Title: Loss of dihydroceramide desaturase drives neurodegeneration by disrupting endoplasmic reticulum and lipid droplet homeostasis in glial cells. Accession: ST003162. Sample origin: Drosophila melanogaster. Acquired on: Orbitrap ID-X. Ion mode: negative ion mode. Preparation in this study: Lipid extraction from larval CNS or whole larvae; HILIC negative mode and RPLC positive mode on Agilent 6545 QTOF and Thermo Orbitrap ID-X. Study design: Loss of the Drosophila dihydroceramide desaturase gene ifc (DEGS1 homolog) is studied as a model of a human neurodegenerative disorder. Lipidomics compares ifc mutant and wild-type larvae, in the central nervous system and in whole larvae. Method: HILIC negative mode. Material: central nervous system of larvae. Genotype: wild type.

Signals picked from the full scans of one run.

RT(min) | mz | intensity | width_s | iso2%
11.33 | 110.036 | 1.9e3 | 10 | -
11.36 | 74.025 | 2.3e4 | 21 | -
11.36 | 94.030 | 3.3e3 | 14 | -
11.36 | 94.993 | 3.2e3 | 17 | -
11.36 | 104.035 | 1.8e3 | 19 | -
11.39 | 108.020 | 3.2e3 | 16 | -
11.39 | 154.942 | 3.0e3 | 12 | -
11.39 | 154.947 | 2.6e3 | 12 | -
11.39 | 103.015 | 2.5e3 | 8 | -
11.39 | 132.057 | 2.4e3 | 23 | -
11.39 | 155.036 | 1.8e3 | 33 | -
11.39 | 160.051 | 1.8e3 | 51 | -
11.42 | 116.927 | 5.2e3 | 6 | -
11.42 | 93.034 | 2.3e3 | 12 | -
11.42 | 129.038 | 1.8e3 | 17 | -
11.46 | 164.072 | 3.0e3 | 17 | -
11.46 | 116.934 | 2.9e3 | 14 | -
11.46 | 166.957 | 2.3e3 | 41 | -
11.49 | 548.868 | 7.6e3 | 37 | -
11.49 | 100.040 | 3.3e3 | 35 | -
11.49 | 111.056 | 3.2e3 | 17 | -
11.49 | 394.872 | 3.0e3 | 45 | -
11.49 | 115.051 | 2.7e3 | 37 | -
11.49 | 162.031 | 2.2e3 | 19 | -
11.49 | 108.045 | 2.0e3 | 45 | -
11.52 | 89.024 | 1.8e4 | 176 | -
11.52 | 191.020 | 6.3e3 | 21 | -
11.52 | 125.900 | 5.8e3 | 47 | -
11.52 | 196.936 | 4.5e3 | 31 | -
11.52 | 230.914 | 3.9e3 | 154 | -
11.52 | 94.993 | 3.9e3 | 10 | -
11.52 | 143.035 | 3.2e3 | 49 | -
11.52 | 129.056 | 3.0e3 | 12 | -
11.52 | 85.029 | 2.6e3 | 14 | -
11.52 | 94.030 | 2.6e3 | 12 | -
11.52 | 127.015 | 2.1e3 | 25 | -
11.52 | 150.056 | 2.1e3 | 46 | -
11.52 | 388.868 | 1.8e3 | 45 | -
11.52 | 117.046 | 1.8e3 | 21 | -
11.52 | 185.118 | 1.7e3 | 33 | -
11.55 | 255.229 | 9.1e3 | 15 | -
11.55 | 394.885 | 7.0e3 | 41 | -
11.55 | 78.959 | 5.7e3 | 14 | -
11.55 | 133.041 | 4.5e3 | 27 | -
11.55 | 283.259 | 4.3e3 | 43 | -
11.55 | 176.961 | 4.1e3 | 29 | -
11.55 | 108.020 | 3.4e3 | 14 | -
11.55 | 144.057 | 3.0e3 | 53 | -
11.55 | 103.015 | 2.9e3 | 15 | -
11.55 | 374.879 | 2.7e3 | 50 | -
11.55 | 147.030 | 2.1e3 | 17 | -
11.55 | 167.036 | 2.0e3 | 17 | -
11.55 | 350.913 | 1.9e3 | 41 | -
11.55 | 414.859 | 1.9e3 | 43 | -
11.55 | 125.024 | 1.9e3 | 17 | -
11.55 | 203.834 | 1.7e3 | 19 | -
11.58 | 216.925 | 8.6e3 | 87 | -
11.58 | 106.041 | 4.7e3 | 44 | -
11.58 | 74.994 | 4.0e3 | 19 | -
11.58 | 137.035 | 3.8e3 | 25 | -
11.58 | 118.041 | 3.7e3 | 13 | -
11.58 | 112.004 | 3.1e3 | 14 | -
11.58 | 154.942 | 2.9e3 | 13 | -
11.58 | 115.040 | 2.7e3 | 21 | -
11.58 | 162.982 | 2.6e3 | 23 | -
11.58 | 157.949 | 2.4e3 | 39 | -
11.58 | 160.015 | 2.2e3 | 35 | -
11.58 | 160.025 | 2.2e3 | 52 | -
11.58 | 146.036 | 2.1e3 | 29 | -
11.58 | 162.067 | 1.9e3 | 49 | -
11.58 | 158.047 | 1.8e3 | 31 | -
11.58 | 135.056 | 1.8e3 | 48 | -
11.58 | 84.020 | 1.7e3 | 21 | -
11.62 | 114.936 | 6.6e3 | 15 | -
11.62 | 172.063 | 4.1e3 | 125 | -
11.62 | 164.072 | 3.3e3 | 30 | -
11.62 | 158.036 | 3.2e3 | 17 | -
11.62 | 81.046 | 2.2e3 | 37 | -
11.62 | 127.040 | 1.8e3 | 27 | -
11.65 | 171.103 | 3.5e3 | 52 | -
11.65 | 111.056 | 3.0e3 | 10 | -
11.65 | 157.087 | 2.4e3 | 68 | -
11.68 | 98.025 | 2.3e4 | 21 | -
11.68 | 91.030 | 2.2e4 | 47 | -
11.68 | 194.906 | 8.2e3 | 15 | -
11.68 | 112.984 | 6.0e3 | 27 | -
11.68 | 109.041 | 4.6e3 | 32 | -
11.68 | 120.057 | 3.6e3 | 37 | -
11.68 | 76.970 | 3.6e3 | 19 | -
11.68 | 110.025 | 3.4e3 | 23 | -
11.68 | 117.928 | 3.2e3 | 6 | -
11.68 | 154.026 | 3.0e3 | 19 | -
11.68 | 105.046 | 2.9e3 | 19 | -
11.68 | 142.041 | 2.9e3 | 39 | -
11.68 | 144.020 | 2.8e3 | 15 | -
11.68 | 151.051 | 2.3e3 | 31 | -
11.68 | 122.025 | 2.1e3 | 37 | -
11.68 | 212.913 | 1.9e3 | 31 | -
11.71 | 101.024 | 8.5e3 | 310 | -
11.71 | 83.024 | 7.0e3 | 19 | -
11.71 | 116.927 | 5.5e3 | 8 | -
11.71 | 234.936 | 5.4e3 | 108 | -
11.71 | 570.850 | 4.7e3 | 39 | -
11.71 | 155.046 | 2.8e3 | 25 | -
11.71 | 107.050 | 2.6e3 | 41 | -
11.71 | 132.056 | 2.3e3 | 37 | -
11.71 | 73.029 | 1.8e3 | 35 | -
11.71 | 87.003 | 1.8e3 | 26 | -
11.74 | 78.959 | 4.9e3 | 8 | -
11.74 | 107.025 | 4.5e3 | 25 | -
11.74 | 124.040 | 3.5e3 | 23 | -
11.74 | 138.935 | 2.5e3 | 10 | -
11.74 | 416.856 | 1.7e3 | 33 | -
11.78 | 157.123 | 4.2e3 | 23 | -
11.78 | 112.004 | 3.4e3 | 25 | -
11.78 | 74.992 | 2.8e3 | 33 | -
11.78 | 592.831 | 2.6e3 | 35 | -
11.78 | 94.030 | 2.5e3 | 12 | -
11.78 | 123.056 | 2.3e3 | 13 | -
11.78 | 153.030 | 1.8e3 | 46 | -
11.81 | 130.051 | 4.9e3 | 97 | -
11.81 | 159.031 | 4.5e3 | 12 | -
11.81 | 116.934 | 3.0e3 | 15 | -
11.81 | 194.869 | 2.5e3 | 31 | -
11.84 | 416.867 | 5.0e3 | 25 | -
11.84 | 94.993 | 3.9e3 | 23 | -
11.84 | 154.942 | 2.6e3 | 12 | -
11.84 | 87.045 | 2.6e3 | 17 | -
11.84 | 162.031 | 2.5e3 | 12 | -
11.84 | 460.830 | 2.5e3 | 8 | -
11.84 | 113.024 | 1.9e3 | 25 | -
11.87 | 100.984 | 2.5e4 | 8 | -
11.87 | 157.052 | 1.1e4 | 47 | -
11.87 | 144.973 | 1.0e4 | 8 | -
11.87 | 135.045 | 1.0e4 | 218 | -
11.87 | 114.936 | 5.9e3 | 31 | -
11.87 | 138.031 | 5.7e3 | 38 | -
11.87 | 107.934 | 4.9e3 | 140 | -
11.87 | 102.056 | 4.2e3 | 62 | -
11.87 | 125.036 | 4.2e3 | 39 | -
11.87 | 129.056 | 3.3e3 | 23 | -
11.87 | 136.040 | 3.1e3 | 26 | -
11.87 | 103.015 | 2.9e3 | 41 | -
11.87 | 86.025 | 2.7e3 | 15 | -
11.87 | 105.046 | 2.3e3 | 22 | -
11.87 | 452.832 | 2.3e3 | 20 | -
11.87 | 134.061 | 2.2e3 | 52 | -
11.87 | 146.025 | 2.1e3 | 45 | -
11.87 | 156.056 | 1.9e3 | 17 | -
11.91 | 122.966 | 1.4e4 | 8 | -
11.91 | 470.842 | 3.5e3 | 10 | -
11.91 | 118.041 | 3.4e3 | 37 | -
11.91 | 536.815 | 3.2e3 | 8 | -
11.94 | 196.936 | 1.3e4 | 29 | -
11.94 | 88.040 | 8.3e3 | 27 | -
11.97 | 189.942 | 7.0e3 | 7 | -
12.00 | 187.955 | 1.7e4 | 7 | -
12.00 | 218.921 | 1.3e4 | 22 | -
12.00 | 134.047 | 1.2e4 | 97 | -
12.03 | 140.978 | 1.8e4 | 9 | -
12.03 | 718.764 | 1.3e4 | 11 | -
12.03 | 164.978 | 1.2e4 | 12 | -
12.03 | 401.370 | 8.3e3 | 11 | -
12.03 | 559.816 | 7.8e3 | 12 | -
12.03 | 373.868 | 7.8e3 | 12 | -
12.03 | 96.987 | 7.3e3 | 9 | -
12.03 | 76.970 | 5.8e3 | 15 | -
12.03 | 280.921 | 5.2e3 | 22 | -
12.03 | 147.961 | 5.1e3 | 16 | -
12.03 | 99.006 | 5.1e3 | 9 | -
12.03 | 107.025 | 3.9e3 | 18 | -
12.03 | 133.041 | 3.6e3 | 24 | -
12.03 | 642.779 | 3.1e3 | 16 | -
12.03 | 100.040 | 3.0e3 | 26 | -
12.03 | 446.848 | 3.0e3 | 14 | -
12.03 | 180.958 | 2.5e3 | 18 | -
12.03 | 145.983 | 2.5e3 | 11 | -
12.03 | 127.015 | 2.4e3 | 24 | -
12.03 | 115.076 | 2.0e3 | 41 | -
12.03 | 148.061 | 1.8e3 | 20 | -
12.06 | 190.955 | 2.1e4 | 12 | -
12.06 | 484.851 | 1.9e4 | 11 | -
12.06 | 253.927 | 1.8e4 | 11 | -
12.06 | 277.925 | 1.8e4 | 12 | -
12.06 | 824.728 | 1.8e4 | 7 | -
12.06 | 293.920 | 1.8e4 | 11 | -
12.06 | 314.900 | 1.7e4 | 11 | -
12.06 | 256.927 | 1.6e4 | 12 | -
12.06 | 84.991 | 1.6e4 | 18 | -
12.06 | 236.931 | 1.4e4 | 18 | -
12.06 | 173.494 | 1.3e4 | 11 | -
12.06 | 227.948 | 1.3e4 | 11 | -
12.06 | 348.387 | 1.3e4 | 7 | -
12.06 | 364.878 | 1.2e4 | 12 | -
12.06 | 298.906 | 1.1e4 | 14 | -
12.06 | 204.971 | 1.1e4 | 12 | -
12.06 | 393.864 | 1.0e4 | 9 | -
12.06 | 665.781 | 9.6e3 | 9 | -
12.06 | 368.384 | 9.5e3 | 9 | -
12.06 | 579.812 | 7.6e3 | 7 | -
12.06 | 470.843 | 7.5e3 | 12 | -
12.06 | 536.816 | 7.3e3 | 9 | -
12.06 | 270.943 | 7.3e3 | 11 | -
12.06 | 203.987 | 7.0e3 | 9 | -
12.06 | 426.851 | 6.9e3 | 16 | -
12.06 | 340.882 | 6.8e3 | 16 | -
12.06 | 652.791 | 6.4e3 | 11 | -
12.06 | 320.887 | 6.3e3 | 12 | -
12.06 | 310.935 | 5.9e3 | 11 | -
12.06 | 230.948 | 5.7e3 | 11 | -
12.06 | 402.884 | 5.6e3 | 11 | -
12.06 | 309.951 | 5.4e3 | 11 | -
12.06 | 206.950 | 5.1e3 | 9 | -
12.06 | 135.945 | 5.0e3 | 24 | -
12.06 | 468.856 | 4.9e3 | 7 | -
12.06 | 125.981 | 4.8e3 | 7 | -
12.06 | 171.959 | 4.6e3 | 16 | -
12.06 | 356.904 | 4.4e3 | 11 | -
12.06 | 74.991 | 4.4e3 | 29 | -
12.06 | 930.694 | 4.1e3 | 7 | -
12.06 | 590.816 | 3.9e3 | 7 | -
12.06 | 131.968 | 3.6e3 | 12 | -
12.06 | 124.040 | 3.5e3 | 11 | -
12.06 | 376.907 | 3.5e3 | 11 | -
12.06 | 159.031 | 3.4e3 | 22 | -
12.06 | 162.031 | 3.4e3 | 18 | -
12.06 | 124.972 | 3.3e3 | 11 | -
12.06 | 521.822 | 3.2e3 | 7 | -
12.06 | 84.990 | 3.0e3 | 18 | -
12.06 | 465.856 | 2.9e3 | 9 | -
12.06 | 68.089 | 2.8e3 | 7 | -
12.06 | 258.909 | 2.8e3 | 14 | -
12.06 | 222.915 | 2.5e3 | 12 | -
12.06 | 242.945 | 2.5e3 | 11 | -
12.06 | 73.726 | 2.3e3 | 7 | -
12.06 | 246.930 | 2.3e3 | 12 | -
12.06 | 508.850 | 2.0e3 | 12 | -
12.06 | 146.036 | 2.0e3 | 41 | -
12.06 | 129.039 | 1.8e3 | 51 | -
12.06 | 585.796 | 1.8e3 | 14 | -
12.09 | 355.873 | 1.8e4 | 12 | -
12.09 | 296.919 | 1.4e4 | 11 | -
12.09 | 163.994 | 1.4e4 | 12 | -
12.09 | 359.892 | 1.4e4 | 11 | -
12.09 | 237.932 | 1.2e4 | 11 | -
12.09 | 178.933 | 1.2e4 | 7 | -
12.09 | 184.965 | 1.1e4 | 9 | -
12.09 | 324.885 | 1.1e4 | 14 | -
12.09 | 269.959 | 9.3e3 | 11 | -
12.09 | 399.885 | 8.6e3 | 11 | -
12.09 | 343.897 | 8.6e3 | 9 | -
12.09 | 362.891 | 8.5e3 | 11 | -
12.09 | 430.850 | 8.5e3 | 16 | -
12.09 | 98.022 | 6.9e3 | 12 | -
12.09 | 211.953 | 6.1e3 | 11 | -
12.09 | 162.955 | 5.8e3 | 14 | -
12.09 | 128.980 | 5.2e3 | 12 | -
12.09 | 479.833 | 5.0e3 | 15 | -
12.09 | 106.041 | 4.6e3 | 16 | -
12.09 | 272.917 | 4.5e3 | 9 | -
12.09 | 127.051 | 4.4e3 | 18 | -
12.09 | 250.940 | 4.2e3 | 12 | -
12.09 | 453.852 | 4.0e3 | 12 | -
12.09 | 228.958 | 4.0e3 | 12 | -
12.09 | 440.849 | 3.8e3 | 9 | -
12.09 | 129.019 | 3.8e3 | 16 | -
12.09 | 190.953 | 3.7e3 | 18 | -
12.09 | 124.983 | 3.6e3 | 12 | -
12.09 | 150.961 | 3.6e3 | 18 | -
12.09 | 168.973 | 3.6e3 | 14 | -
12.09 | 99.007 | 3.2e3 | 14 | -
12.09 | 302.891 | 3.2e3 | 12 | -
12.09 | 280.895 | 3.1e3 | 12 | -
12.09 | 140.965 | 2.1e3 | 31 | -
12.09 | 416.900 | 2.1e3 | 9 | -
12.09 | 83.724 | 2.0e3 | 7 | -
12.09 | 108.045 | 1.9e3 | 39 | -
12.09 | 142.996 | 1.9e3 | 14 | -
12.09 | 182.005 | 1.9e3 | 11 | -
12.09 | 262.907 | 1.8e3 | 20 | -
12.09 | 149.978 | 1.7e3 | 12 | -
12.09 | 120.066 | 1.7e3 | 166 | -
12.12 | 162.957 | 1.7e4 | 14 | -
12.12 | 456.836 | 1.6e4 | 9 | -
12.12 | 522.806 | 1.5e4 | 7 | -
12.12 | 375.869 | 1.4e4 | 9 | -
12.12 | 408.856 | 1.4e4 | 11 | -
12.12 | 204.910 | 1.2e4 | 5 | -
12.12 | 182.929 | 9.3e3 | 12 | -
12.12 | 628.773 | 9.1e3 | 9 | -
12.12 | 500.827 | 6.2e3 | 9 | -
12.12 | 122.964 | 4.8e3 | 9 | -
12.12 | 840.702 | 4.0e3 | 7 | -
12.12 | 620.785 | 3.6e3 | 7 | -
12.12 | 309.894 | 3.6e3 | 9 | -
12.12 | 85.029 | 3.2e3 | 9 | -
12.12 | 103.040 | 3.1e3 | 11 | -
12.12 | 164.072 | 3.1e3 | 22 | -
12.12 | 558.796 | 3.1e3 | 14 | -
12.12 | 269.901 | 2.8e3 | 7 | -
12.12 | 350.862 | 2.6e3 | 11 | -
12.12 | 266.914 | 2.4e3 | 9 | -
12.12 | 134.036 | 2.3e3 | 20 | -
12.12 | 101.988 | 2.1e3 | 22 | -
12.12 | 134.973 | 1.8e3 | 12 | -
12.12 | 138.015 | 1.8e3 | 11 | -
12.12 | 101.061 | 1.8e3 | 18 | -
12.14 | 160.948 | 1.1e4 | 12 | -
12.14 | 284.899 | 1.0e4 | 11 | -
12.14 | 173.495 | 9.5e3 | 14 | -
12.14 | 562.800 | 7.7e3 | 9 | -
12.14 | 92.025 | 7.2e3 | 7 | -
12.14 | 162.947 | 4.6e3 | 9 | -
12.14 | 734.738 | 4.3e3 | 11 | -
12.14 | 383.856 | 3.3e3 | 9 | -
12.14 | 302.903 | 2.5e3 | 16 | -
12.17 | 116.958 | 2.4e4 | 7 | -
12.17 | 72.970 | 1.4e4 | 13 | -
12.17 | 138.940 | 7.4e3 | 14 | -
12.17 | 288.896 | 6.9e3 | 12 | -
12.17 | 472.811 | 5.4e3 | 9 | -
12.17 | 363.860 | 5.3e3 | 9 | -
12.17 | 538.783 | 3.8e3 | 13 | -
12.17 | 118.918 | 2.8e3 | 18 | -
12.17 | 644.748 | 2.5e3 | 7 | -
12.20 | 326.852 | 1.5e4 | 13 | -
12.20 | 432.818 | 1.0e4 | 9 | -
12.20 | 366.844 | 9.0e3 | 13 | -
12.20 | 206.911 | 6.6e3 | 13 | -
12.20 | 95.986 | 5.6e3 | 13 | -
12.20 | 198.905 | 4.3e3 | 5 | -
12.20 | 140.940 | 3.6e3 | 11 | -
12.20 | 166.936 | 3.3e3 | 11 | -
12.20 | 328.850 | 2.8e3 | 7 | -
12.20 | 244.932 | 1.9e3 | 17 | -
12.20 | 143.071 | 1.8e3 | 7 | -
12.20 | 187.934 | 1.8e3 | 9 | -
12.23 | 260.880 | 2.0e4 | 11 | -
12.23 | 135.045 | 8.2e3 | 9 | -
12.23 | 130.041 | 3.4e3 | 11 | -
12.23 | 340.859 | 2.7e3 | 26 | -
12.23 | 262.878 | 2.7e3 | 13 | -
12.23 | 380.852 | 2.1e3 | 23 | -
12.27 | 220.887 | 2.3e4 | 11 | -
12.27 | 72.970 | 2.2e4 | 11 | -
12.27 | 162.947 | 9.8e3 | 13 | -
12.27 | 198.905 | 9.8e3 | 8 | -
12.27 | 274.887 | 7.2e3 | 24 | -
12.27 | 72.969 | 5.6e3 | 7 | -
12.27 | 109.041 | 4.3e3 | 15 | -
12.27 | 234.895 | 4.0e3 | 17 | -
12.27 | 157.123 | 3.8e3 | 26 | -
12.27 | 124.040 | 3.6e3 | 13 | -
12.27 | 148.051 | 3.1e3 | 27 | -
12.27 | 236.861 | 3.0e3 | 11 | -
12.27 | 276.854 | 2.5e3 | 9 | -
12.27 | 222.885 | 2.5e3 | 11 | -
12.27 | 127.897 | 2.2e3 | 81 | -
12.27 | 154.915 | 2.2e3 | 9 | -
12.27 | 382.818 | 2.2e3 | 11 | -
12.27 | 113.024 | 1.9e3 | 24 | -
12.27 | 176.961 | 1.9e3 | 11 | -
12.27 | 214.911 | 1.8e3 | 13 | -
12.27 | 158.082 | 1.7e3 | 11 | -
12.30 | 112.985 | 2.3e4 | 26 | -
12.30 | 212.913 | 1.7e4 | 17 | -
12.30 | 116.928 | 4.9e3 | 9 | -
12.30 | 78.959 | 4.2e3 | 13 | -
12.30 | 94.993 | 4.0e3 | 15 | -
12.30 | 342.825 | 3.3e3 | 11 | -
12.30 | 158.036 | 3.1e3 | 37 | -
12.30 | 111.056 | 3.1e3 | 23 | -
12.30 | 448.791 | 2.7e3 | 15 | -
12.30 | 283.259 | 2.4e3 | 30 | -
12.30 | 143.108 | 2.2e3 | 58 | -
12.33 | 142.041 | 2.6e3 | 17 | -
12.33 | 86.025 | 2.5e3 | 8 | -
12.33 | 96.960 | 2.1e3 | 17 | -
12.33 | 190.073 | 1.8e3 | 25 | -
12.36 | 136.052 | 4.7e3 | 60 | -
12.36 | 88.004 | 4.6e3 | 32 | -
12.36 | 172.063 | 3.9e3 | 8 | -
12.36 | 125.035 | 3.3e3 | 10 | -
12.36 | 144.057 | 3.2e3 | 12 | -
12.36 | 116.934 | 2.8e3 | 12 | -
12.36 | 87.045 | 2.8e3 | 12 | -
12.36 | 162.982 | 2.7e3 | 49 | -
12.36 | 110.025 | 2.6e3 | 29 | -
12.36 | 112.040 | 2.4e3 | 33 | -
12.39 | 157.052 | 1.0e4 | 27 | -
12.39 | 166.054 | 9.7e3 | 12 | -
12.39 | 138.031 | 6.6e3 | 14 | -
12.39 | 112.052 | 6.5e3 | 182 | -
12.39 | 97.040 | 5.9e3 | 19 | -
12.39 | 125.900 | 5.3e3 | 49 | -
12.39 | 111.020 | 5.2e3 | 17 | -
12.39 | 116.025 | 4.8e3 | 97 | -
12.39 | 78.959 | 4.6e3 | 10 | -
12.39 | 171.068 | 4.6e3 | 110 | -
12.39 | 107.025 | 4.4e3 | 27 | -
